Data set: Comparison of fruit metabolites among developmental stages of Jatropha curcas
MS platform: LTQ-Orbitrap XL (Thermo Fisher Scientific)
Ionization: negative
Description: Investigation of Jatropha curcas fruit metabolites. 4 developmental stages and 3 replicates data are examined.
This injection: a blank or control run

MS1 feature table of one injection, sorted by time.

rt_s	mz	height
1909	577.265	3.2e4
1909	149.045	2.9e4
1911	380.127	3.2e4
1913	577.223	4.5e4
1913	188.673	2.3e4
1914	577.178	4.7e4
1916	829.317	4.4e4
1916	577.132	4.4e4
1916	728.271	3.8e4
1918	288.946	3.1e4
1920	577.083	5.6e4
1920	577.063	5.0e4
1921	162.049	3.0e4
1921	1138.657	2.8e4
1925	577.239	5.6e4
1925	577.316	4.9e4
1925	577.258	3.1e4
1927	194.988	4.6e4
1928	193.035	4.6e4
1928	1137.651	3.7e4
1928	1162.674	3.7e4
1928	728.232	2.1e4
1930	268.961	4.6e4
1930	576.996	4.1e4
1932	728.270	3.6e4
1934	1047.627	3.0e4
1936	188.710	5.7e4
1936	661.388	5.1e4
1937	129.019	4.8e4
1939	433.243	5.9e4
1939	501.221	4.8e4
1939	253.055	4.0e4
1939	304.099	3.3e4
1941	577.201	5.0e4
1941	128.035	4.5e4
1941	288.946	3.8e4
1943	1264.564	5.0e4
1943	222.963	3.4e4
1943	185.001	3.3e4
1944	964.501	4.4e4
